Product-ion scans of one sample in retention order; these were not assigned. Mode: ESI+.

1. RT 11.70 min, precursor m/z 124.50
58.0639 52
59.0479 35
59.0701 18
65.0365 24
70.0645 13
72.0788 19
73.0630 22
77.0374 11
79.0485 13
91.0518 20
108.0791 13
114.0905 17
115.0511 16
117.0695 13
118.0845 100
120.0780 18
121.0288 22
122.0965 20

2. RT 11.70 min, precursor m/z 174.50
55.0545 39
59.0490 41
73.0648 41
77.0398 38
84.9611 31
91.0547 33
93.0673 31
96.9507 30
107.0506 27
107.0858 35
117.0627 32
135.0437 48
135.1078 34
142.9941 46
149.0255 100
161.0975 30
162.1123 43
163.0468 32

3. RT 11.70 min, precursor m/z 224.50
93.0675 17
129.0655 22
133.1006 18
145.0994 24
149.0235 77
155.0714 18
159.0653 22
161.0998 16
165.0571 19
177.0539 18
195.1088 17
203.0610 19
203.1453 18
205.1594 100
207.1629 17
217.1076 15
219.1722 23
220.1797 36

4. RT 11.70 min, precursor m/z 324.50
85.0286 24
213.1003 14
226.0756 14
227.1155 13
229.0972 19
240.0914 18
241.0966 69
242.1012 17
243.1583 12
255.1123 58
283.1079 100
284.1147 17
301.1283 11
302.2335 77
303.2351 15
307.1276 15
315.1344 94
316.1372 20

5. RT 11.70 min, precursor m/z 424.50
185.1144 10
229.1433 19
295.1075 7
321.2550 10
333.2061 7
339.2691 20
340.2757 7
341.0152 7
389.2606 6
401.1898 11
405.2286 12
407.1604 7
413.1792 8
414.2985 100
415.1963 9
415.3008 31
416.2651 9
417.1820 12

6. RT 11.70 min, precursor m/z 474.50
147.0634 16
221.0837 21
335.2353 17
341.0144 54
342.0181 24
353.2452 29
429.0864 38
431.0847 15
445.1192 42
446.1191 29
446.2873 42
454.2874 23
461.2130 32
462.2388 18
464.2996 100
465.3036 43
467.2880 21
470.2695 21

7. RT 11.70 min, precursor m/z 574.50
197.0816 87
470.2707 47
541.2846 47
551.2289 70
555.2628 100
557.2679 37
558.3129 42
559.2767 65
559.3481 43
560.2598 32
561.2689 60
563.2465 53
565.2629 42
567.2449 40
569.2358 32
570.2420 39
571.2575 61
572.2606 83

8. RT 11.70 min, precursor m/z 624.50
180.1028 40
355.0711 69
355.2646 32
357.1870 25
373.2721 33
414.3016 69
601.3053 42
602.3210 38
603.3365 33
605.3290 66
606.2004 30
607.3217 48
609.3670 49
610.1826 100
611.1866 46
611.3295 26
612.1921 27
613.3488 43

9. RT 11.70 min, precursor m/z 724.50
369.1424 24
385.1140 29
515.0981 22
701.3409 26
703.3676 16
705.2271 17
706.2513 14
706.3736 12
707.3470 22
709.2650 17
711.3563 43
713.3597 19
715.3737 14
717.3486 13
718.2695 13
721.2095 100
721.4321 16
722.2092 27

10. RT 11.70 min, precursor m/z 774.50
751.3596 18
753.3511 15
753.4298 17
754.3645 14
755.3773 100
756.3817 31
757.3635 41
758.2111 36
758.3908 14
759.2254 26
759.3972 19
760.2119 14
760.3991 14
763.3524 17
764.3956 14
769.3031 21
771.3541 26
772.3799 27

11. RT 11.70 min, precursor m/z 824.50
215.1364 27
328.2253 31
343.2101 100
344.2108 22
800.4155 21
801.4148 26
803.4077 21
804.3742 21
805.3564 24
810.8925 26
811.2934 21
811.3869 31
813.3918 24
815.4199 24
815.4875 22
817.4030 26
822.4086 23
822.5027 94

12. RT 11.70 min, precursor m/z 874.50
274.0929 100
343.2141 57
851.4448 97
853.4332 77
853.4886 65
854.2360 84
854.4295 65
855.4293 75
858.8978 64
859.4000 56
861.2969 62
861.4459 94
862.4694 69
864.4957 60
866.5428 58
867.4162 100
868.5092 56
871.4104 85

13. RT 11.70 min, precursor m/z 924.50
204.0850 30
274.0905 35
901.7006 40
905.4716 32
906.5212 77
907.3862 46
908.5281 34
910.2521 35
910.4833 44
912.4773 32
912.5648 38
914.4858 35
917.4189 44
919.4302 29
919.5184 29
921.5444 35
922.5010 100
922.9788 32

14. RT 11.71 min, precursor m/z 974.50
274.0901 100
292.1016 50
951.5654 31
955.5174 31
958.1594 51
959.4327 47
959.8052 36
960.5032 36
963.2341 33
963.3696 48
965.5129 50
965.8245 37
965.9722 38
968.9523 45
969.1035 35
969.2383 35
971.2529 33
971.5085 94

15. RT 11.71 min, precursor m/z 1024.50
292.1035 34
343.2091 100
512.1777 38
658.2555 30
1000.5723 39
1002.5560 62
1005.5222 32
1006.9437 29
1007.4327 49
1010.6957 40
1011.7406 32
1012.4277 36
1014.1199 35
1015.5092 61
1016.5361 33
1017.4911 40
1019.6185 32
1020.4062 43

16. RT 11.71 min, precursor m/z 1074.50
204.0856 28
274.0909 52
292.1004 29
1056.2872 33
1056.5334 32
1056.7930 88
1057.0488 70
1057.3022 100
1057.5493 79
1057.8052 56
1058.0549 42
1058.3040 35
1061.5333 30
1062.5291 28
1066.0654 27
1066.5426 41
1066.7936 28
1072.5275 27

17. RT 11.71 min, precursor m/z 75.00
50.0135 8
53.0040 17
53.0378 13
55.0528 7
56.0511 4
58.0285 12
58.0679 6
59.0500 100
60.0510 7
60.0797 9
61.0298 18
67.0591 4
68.0481 4
69.0461 17
70.0650 11
71.0655 6
71.0726 4

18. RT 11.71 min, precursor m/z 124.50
55.0529 18
58.0648 73
59.0475 40
59.0716 20
65.0376 41
70.0629 15
72.0804 22
73.0635 34
77.0370 20
79.0518 14
91.0529 16
93.0561 24
96.0783 12
108.0773 13
118.0843 100
119.0872 11
121.0276 25
122.0935 18

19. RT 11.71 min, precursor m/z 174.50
73.0638 40
91.0540 31
93.0667 29
105.0671 37
107.0853 33
114.9602 78
131.0872 32
135.0417 55
135.1009 36
142.9914 82
143.1134 31
145.0622 31
149.0245 100
150.0262 33
151.1159 30
162.1111 46
163.1211 35
171.0228 29

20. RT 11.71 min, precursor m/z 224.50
69.0676 21
73.0637 17
77.0360 19
111.1150 18
115.0535 25
129.0627 34
140.9974 17
145.1020 22
149.0238 98
159.0666 51
173.0772 18
203.0660 31
205.1572 100
206.1624 21
207.1692 22
215.0892 21
219.1744 29
220.1831 36

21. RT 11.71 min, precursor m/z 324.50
85.0289 61
210.0918 19
212.0952 23
213.1026 40
226.0742 60
227.1166 29
229.0956 39
240.0909 37
241.0973 98
255.1135 71
256.1175 20
283.1076 100
284.1100 18
302.2329 77
303.2354 23
315.1313 86
316.1354 26
319.1309 20

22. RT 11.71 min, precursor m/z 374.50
149.0218 88
229.1420 40
266.9993 40
337.1121 100
351.2104 29
353.0914 56
355.0667 72
355.2643 28
356.0681 30
356.2643 26
357.0725 27
357.2192 24
365.1572 24
367.1833 60
368.1844 26
369.1395 68
371.0965 46
371.2289 33

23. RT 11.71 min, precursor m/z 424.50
207.0323 7
221.0859 6
229.1440 17
259.1568 6
321.2571 15
339.2693 21
340.2711 6
341.0161 6
403.1765 6
405.2334 7
409.1895 7
411.2131 7
412.2869 7
413.2602 10
414.3000 100
415.1919 7
415.3017 39
421.2346 7

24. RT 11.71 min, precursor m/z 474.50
147.0651 16
221.0845 18
341.0194 48
342.0203 20
343.0137 17
353.2476 24
429.0892 37
445.1140 63
446.1216 20
446.2868 34
447.1205 20
447.3018 16
454.2924 22
461.2160 32
464.2992 100
465.3006 39
466.3159 19
470.2627 33

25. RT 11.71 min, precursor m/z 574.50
197.0803 100
355.2595 57
470.2756 55
555.2573 90
556.2598 79
558.2556 56
559.2297 44
559.3004 69
560.2936 53
563.2517 54
563.3211 39
564.2937 37
566.3723 39
567.2383 97
569.2451 56
571.2080 50
571.2948 50
572.2704 55

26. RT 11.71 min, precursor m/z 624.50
180.0999 22
355.0681 62
355.2615 24
373.2709 23
414.3002 40
601.3004 26
605.3309 44
606.1983 23
607.3231 45
608.3446 34
609.3519 63
610.1837 100
610.3688 21
611.1828 69
611.3434 21
612.1857 43
613.1824 24
613.3565 34

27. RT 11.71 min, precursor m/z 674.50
333.1445 23
429.0913 26
448.2999 24
461.1494 22
529.2098 24
547.2210 26
629.2152 32
651.3101 100
652.3187 31
653.3056 46
656.3809 21
659.3619 49
662.2730 22
663.2930 35
664.3174 21
665.2756 58
667.3129 66
671.3447 24

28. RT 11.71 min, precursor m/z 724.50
215.1240 16
385.1196 38
515.1016 36
701.3052 20
703.2648 18
705.2260 23
706.2652 15
707.2671 23
708.3531 19
709.3786 18
711.3601 30
713.3455 25
714.3309 17
715.2835 25
721.2128 100
721.3091 15
722.2245 35
722.3145 18

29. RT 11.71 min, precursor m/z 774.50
751.3438 49
753.3585 30
755.3770 100
756.3855 44
757.4043 36
758.2275 29
758.3937 19
759.2307 19
760.2237 17
760.4224 22
761.2328 25
764.4276 30
767.3593 29
768.3413 17
769.3593 23
770.3760 22
771.4213 38
772.3832 21

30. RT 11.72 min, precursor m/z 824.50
215.1386 21
328.2154 23
343.2104 82
344.2104 20
703.3977 19
801.4167 36
810.3776 22
812.3620 28
815.4105 18
816.5386 24
818.4413 18
818.4895 24
818.9547 24
819.4294 19
822.4930 100

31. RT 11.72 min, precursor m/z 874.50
840.1900 27
851.4805 55
853.4564 49
854.0662 35
854.4212 41
858.0829 31
860.4841 40
860.6096 36
861.4350 28
862.5073 41
863.3496 24
864.5154 41
865.4224 33
866.5314 100
867.3735 27
867.5462 50
868.3772 31
871.4652 24

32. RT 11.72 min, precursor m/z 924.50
204.0851 53
274.0912 51
903.4196 69
905.4717 69
906.5302 100
907.3759 79
907.5158 77
908.5382 58
909.2404 61
909.3855 48
910.4802 77
913.5383 98
917.4337 82
918.4059 52
921.5493 50
922.0062 56
922.4219 56
922.4935 52

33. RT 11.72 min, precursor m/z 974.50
274.0933 89
292.1028 64
950.5549 48
951.5700 35
957.0979 39
957.4646 41
960.1006 36
963.2450 50
963.3663 40
963.5392 34
964.5833 35
965.5419 37
965.8076 34
966.3841 37
969.3807 37
971.3795 41
971.5099 100
972.5015 37

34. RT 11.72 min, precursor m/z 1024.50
343.2104 50
366.1392 51
1002.7856 50
1004.4730 45
1005.5099 43
1006.6100 58
1007.4959 45
1008.0170 57
1012.4056 57
1013.2481 63
1015.5084 100
1016.5343 83
1017.2797 47
1018.5165 48
1019.3662 43
1020.7578 69
1021.5610 43
1022.0474 43

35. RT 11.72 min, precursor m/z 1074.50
274.0941 93
292.1034 64
343.2109 44
1056.5363 66
1056.8005 96
1057.0564 55
1057.3035 99
1057.5607 100
1057.8179 53
1058.0472 37
1058.5496 39
1059.0638 35
1066.3065 40
1066.5461 40
1066.7914 38
1067.0538 38
1067.2964 39
1067.7949 36

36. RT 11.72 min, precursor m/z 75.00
51.0223 12
52.0238 7
53.0026 13
53.0394 7
54.0083 6
55.0504 8
56.0479 4
59.0499 100
60.0479 12
60.0795 6
61.0277 14
65.0386 8
69.0450 14
70.0651 7
71.0667 6
73.0628 5

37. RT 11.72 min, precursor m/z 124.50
55.0521 13
58.0640 51
59.0488 45
59.0726 17
65.0377 23
67.0533 11
72.0802 10
73.0635 16
77.0389 19
79.0536 10
93.0623 13
118.0844 100
119.0872 20
120.0825 8
121.0264 11
121.0927 8
122.0265 8
122.0941 13

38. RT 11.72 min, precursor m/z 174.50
91.0555 20
93.0664 20
96.9508 24
114.8956 25
114.9621 100
117.0701 27
130.0662 33
133.0664 23
133.1000 21
135.0449 42
135.0862 19
142.9938 78
149.0237 69
158.1547 30
162.1121 35
167.0883 19
170.0949 20
172.1030 27

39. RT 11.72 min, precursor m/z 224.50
73.0656 19
77.0394 15
91.0534 23
93.0703 19
133.1012 15
149.0251 66
159.0647 38
165.0548 16
177.0556 19
203.0582 23
205.1601 100
206.1615 17
207.1661 28
217.1088 23
219.0689 14
219.1751 19
220.1850 48
222.1159 20

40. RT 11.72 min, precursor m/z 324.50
85.0285 25
212.0971 13
213.1037 15
226.0709 11
227.1181 20
229.0973 14
240.0922 18
241.0968 68
243.1582 16
255.1131 68
283.1064 96
284.1071 17
297.1208 15
301.1305 14
302.2321 74
303.2343 15
315.1340 100
316.1374 19

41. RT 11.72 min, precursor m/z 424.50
133.0893 7
158.0829 6
185.1205 14
207.0391 7
209.1479 7
221.0878 10
229.1459 11
239.1472 6
295.1021 7
321.2578 14
339.2714 18
340.2738 6
405.2395 12
407.2740 7
414.3021 100
415.1855 10
415.3054 25
417.1966 7

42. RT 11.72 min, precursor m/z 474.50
221.0852 18
341.0171 50
342.0193 20
353.2479 28
369.1203 17
429.0900 35
445.1223 59
446.1257 22
446.2929 38
447.2998 19
453.2105 19
454.2900 19
461.2195 20
462.1713 18
463.2235 18
464.2972 100
465.3052 28
470.2697 18

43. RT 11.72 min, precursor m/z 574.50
197.0791 60
470.2669 65
551.2410 100
553.2499 51
555.2513 88
556.2589 38
557.2668 76
558.2493 36
559.2395 41
561.2462 44
562.2219 36
563.2751 52
564.3280 51
565.2458 58
566.3259 48
569.2921 51
571.2404 47
572.2789 60

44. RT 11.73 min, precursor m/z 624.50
180.1015 32
355.0689 72
355.2609 26
373.2735 31
414.3009 56
415.3110 31
601.3009 32
605.3275 42
607.3248 38
609.3611 54
610.1842 100
611.1853 72
611.3433 35
612.1802 36
613.1750 27
613.3582 51
619.2548 31
621.2655 27

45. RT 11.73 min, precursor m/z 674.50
429.0883 36
448.2957 50
461.1593 35
529.2133 40
629.2313 35
649.2548 32
651.3019 100
652.3193 66
657.2974 46
658.3572 38
659.3761 33
661.2626 35
663.2988 57
664.3157 36
665.2406 33
665.3090 39
665.8402 40
667.3337 76

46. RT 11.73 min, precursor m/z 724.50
385.1186 22
515.1150 39
699.3113 21
701.3527 19
704.4070 18
705.2283 20
705.4260 25
706.3978 21
707.3295 27
707.4478 17
708.3919 18
711.3541 36
712.3679 21
713.3953 28
714.3035 27
717.2900 19
721.2188 100
722.2303 40

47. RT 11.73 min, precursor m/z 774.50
751.4046 20
753.3748 22
755.3863 100
756.3950 30
757.3792 27
758.3817 32
759.2294 27
759.4219 23
760.3002 26
761.2051 20
762.4398 17
765.3607 33
766.4869 17
767.3590 23
768.4457 27
769.3589 22
770.3446 19
772.4069 25

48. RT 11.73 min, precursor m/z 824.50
215.1342 32
328.2212 27
343.2081 85
551.4924 22
800.4262 59
801.4270 29
803.4236 21
808.4092 28
809.3987 24
813.3873 33
814.3379 25
815.3526 24
816.4826 24
817.4096 23
819.3091 31
821.4102 22
822.3723 23
822.4998 100

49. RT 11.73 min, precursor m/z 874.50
274.0940 47
292.1013 26
343.2106 25
850.4716 28
853.0804 33
853.4487 31
854.1450 25
854.4083 28
855.2032 37
855.4391 45
857.4902 26
858.4590 35
860.3217 27
861.1233 29
861.4548 32
862.5198 40
866.5327 100
867.5469 66

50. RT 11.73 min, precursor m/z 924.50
274.0933 80
901.4308 54
903.4479 72
905.4062 93
906.3553 66
906.5602 86
907.5089 81
908.4429 50
908.5225 63
909.5207 47
913.5065 50
915.0232 59
915.4011 100
915.8112 55
916.6146 48
919.4267 50
921.4416 55
922.4344 57

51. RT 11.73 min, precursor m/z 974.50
274.0932 100
292.1075 42
951.4878 30
953.3946 29
959.8133 31
960.5119 30
963.2426 32
963.5246 29
965.5262 31
965.6738 29
965.8184 52
965.9612 28
969.5346 38
969.8171 30
971.4242 33
971.5153 64
971.8197 39
972.4851 47

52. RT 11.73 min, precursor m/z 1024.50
204.0869 32
274.0924 32
343.2090 57
1000.7032 35
1001.4969 31
1002.5467 33
1006.8805 33
1007.3948 37
1008.5400 30
1010.5281 34
1011.0995 51
1013.0688 31
1015.4977 100
1016.0520 32
1016.5275 77
1019.9221 29
1020.1859 28
1020.5226 31

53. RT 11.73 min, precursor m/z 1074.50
274.0918 74
292.1000 36
343.2076 31
1052.5254 27
1056.5184 33
1056.8029 65
1057.0543 77
1057.3026 100
1057.5432 68
1057.8062 53
1058.0488 28
1061.5244 28
1066.0258 36
1066.2909 26
1066.5370 35
1066.7930 35
1067.0446 44
1072.5212 27

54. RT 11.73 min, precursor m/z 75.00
50.0156 4
53.0020 25
53.0352 9
55.0525 12
56.0141 4
56.9640 5
59.0496 100
60.0800 8
61.0348 20
69.0435 27
70.0606 11
72.0462 6
72.0798 6

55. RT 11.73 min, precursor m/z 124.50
55.0552 10
58.0652 50
59.0501 35
59.0735 15
65.0391 25
70.0668 12
72.0817 18
73.0660 24
77.0376 12
79.0558 10
91.0551 11
93.0555 14
100.0773 9
114.0938 9
115.0552 9
118.0869 100
119.0841 12
121.0313 11

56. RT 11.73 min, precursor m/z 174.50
73.0653 27
84.9588 30
91.0530 29
96.9499 31
105.0699 28
107.0496 29
114.9607 100
121.0927 23
123.0833 23
135.0448 70
135.1064 29
142.9922 91
149.0221 79
156.0857 26
162.1130 28
170.0978 28
171.0228 25
171.1489 27

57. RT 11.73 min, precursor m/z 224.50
91.0548 23
119.0846 16
129.0712 15
141.0029 15
145.1023 25
149.0249 86
159.0677 29
165.0545 16
177.0529 14
177.1292 13
205.1595 100
206.1635 15
207.1666 25
208.1387 15
213.1093 13
217.1052 16
219.1778 32
220.1826 26

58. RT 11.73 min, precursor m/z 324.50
85.0279 29
213.1046 17
226.0737 22
227.1158 25
229.0971 14
240.0909 17
241.0955 60
243.1624 19
255.1125 64
269.1291 14
283.1099 100
284.1135 18
297.1305 16
301.1346 14
302.2362 73
303.2381 27
315.1367 85
317.1128 15

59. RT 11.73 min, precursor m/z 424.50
133.0914 8
149.0235 10
185.1178 9
229.1459 19
239.1662 7
321.2603 11
339.2723 16
341.0185 9
401.1783 14
405.2287 11
409.1850 11
411.1861 8
412.2861 11
414.3036 100
415.1924 10
415.3052 25
416.3160 11
417.1704 9

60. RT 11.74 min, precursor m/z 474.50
147.0666 26
207.0315 24
221.0851 23
229.1452 29
341.0201 82
353.2482 28
429.0858 70
431.0826 24
445.1192 78
446.1208 34
446.2936 55
447.1219 28
453.2021 34
454.2821 23
459.2225 47
464.2997 100
465.2980 63
470.2734 25

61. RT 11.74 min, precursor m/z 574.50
197.0777 50
355.2585 60
373.2711 41
417.1632 26
470.2719 34
542.2999 36
551.2061 36
551.2839 29
553.2542 48
555.2524 100
556.2786 45
559.2646 29
560.3235 26
561.2990 29
564.3271 43
569.2498 41
571.2493 41
572.2775 45

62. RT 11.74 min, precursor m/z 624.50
180.1029 26
281.0522 24
355.0719 89
355.2651 42
356.0708 25
357.1825 24
373.2762 36
414.3002 61
601.3008 29
605.3339 39
606.1982 23
607.3194 42
608.3386 28
610.1849 100
611.1840 82
612.1832 45
613.1953 26
613.3563 28

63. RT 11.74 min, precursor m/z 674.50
315.1021 23
429.0913 33
443.1462 23
448.3086 33
449.3069 29
529.2151 28
629.2198 36
642.3298 29
647.2432 33
651.3066 100
652.3313 36
657.3511 34
661.2628 40
664.3147 37
665.3288 28
667.3260 60
669.3753 25
671.3539 33

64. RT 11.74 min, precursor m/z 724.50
515.1075 31
517.1268 17
699.4048 15
701.2908 16
701.3657 20
702.2927 14
703.3290 21
705.2302 25
705.3572 15
711.3535 57
712.2631 18
712.3706 17
717.4266 18
719.2411 21
719.3909 16
721.2102 100
721.4131 19
722.2208 37

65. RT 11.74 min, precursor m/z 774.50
751.2983 23
751.3405 22
752.4080 28
754.3315 25
755.3773 100
755.9683 23
756.2047 24
756.3920 46
757.3687 57
758.2305 46
759.2650 22
761.2311 24
764.4323 22
767.3833 25
769.3506 66
770.3409 27
771.3886 24
772.3516 26

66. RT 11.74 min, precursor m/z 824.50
343.2065 100
800.3961 23
801.4059 30
802.4664 30
804.2410 23
806.4486 31
810.3552 29
812.3887 31
813.3210 29
813.4185 31
814.3778 29
815.3262 38
818.3036 40
818.4602 24
819.4724 27
821.3906 24
822.0734 23
822.5040 91

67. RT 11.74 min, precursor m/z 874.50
274.0915 59
292.1042 22
823.3505 23
852.4662 27
853.4299 38
853.6822 26
854.3959 26
855.2083 25
855.3495 38
856.0836 27
858.4585 33
858.7225 23
859.5408 22
865.4677 29
866.5353 100
867.5484 47
868.4688 29
868.5479 27

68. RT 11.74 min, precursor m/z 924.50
274.0926 96
901.4591 78
902.4529 69
902.5659 83
903.4144 83
904.9648 92
906.2614 62
906.5295 98
908.3527 62
909.3726 79
909.9129 100
911.5247 95
911.9750 71
912.5049 76
913.3878 71
915.4052 69
918.3593 67
919.4720 72

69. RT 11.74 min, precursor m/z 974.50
274.0906 100
292.1030 54
954.4983 33
959.8099 31
959.9590 36
960.3817 39
960.6520 31
965.5242 61
965.6786 32
965.8254 45
965.9560 48
966.0961 45
971.2518 34
971.3995 42
971.5143 91
971.6736 29
972.4077 45
972.5455 29

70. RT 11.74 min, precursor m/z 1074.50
274.0912 99
292.1022 54
343.2124 42
1052.2920 47
1052.8308 37
1056.5377 40
1056.7399 38
1056.8264 52
1057.0514 100
1057.2997 94
1057.5502 79
1057.7920 48
1058.0511 44
1058.5593 39
1065.6267 35
1066.2887 43
1066.5306 59
1066.7904 53

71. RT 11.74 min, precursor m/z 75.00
51.0228 6
53.0021 9
53.0378 12
55.0566 12
57.0331 8
58.8700 8
59.0498 100
60.0458 19
60.0823 12
61.0274 5
61.0474 7
67.0551 5
68.0492 3
69.0448 23
70.0639 4
72.0462 3
72.0807 7

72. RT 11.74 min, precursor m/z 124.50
51.0243 7
55.0539 7
58.0653 57
59.0502 27
59.0725 17
65.0398 18
69.0702 10
70.0671 8
72.0831 15
73.0652 24
77.0380 10
86.0598 8
91.0547 14
114.0907 12
118.0879 100
120.0803 8
121.0283 14
122.0982 21

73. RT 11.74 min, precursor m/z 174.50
73.0644 21
91.0541 19
96.9505 31
105.0713 26
107.0492 22
114.9604 88
115.0562 17
130.0623 22
133.0637 25
135.0437 35
135.0995 39
142.9939 100
149.0243 56
162.1138 25
163.0414 37
163.1260 40
170.0948 26
171.0238 36

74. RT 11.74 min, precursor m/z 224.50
69.0704 13
93.0688 13
121.0277 11
121.0993 14
129.0693 17
133.1008 14
149.0224 73
159.0645 26
165.0543 24
177.1255 15
189.1640 11
205.1591 100
206.1588 26
207.1657 18
217.1061 18
219.1732 37
220.1789 34
222.1111 12

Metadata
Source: Homo sapiens
Mass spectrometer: TripleTOF 5600+
Method: SWATH positive mode
Material: serum
Clinical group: NASH with hepatocellular carcinoma
Project: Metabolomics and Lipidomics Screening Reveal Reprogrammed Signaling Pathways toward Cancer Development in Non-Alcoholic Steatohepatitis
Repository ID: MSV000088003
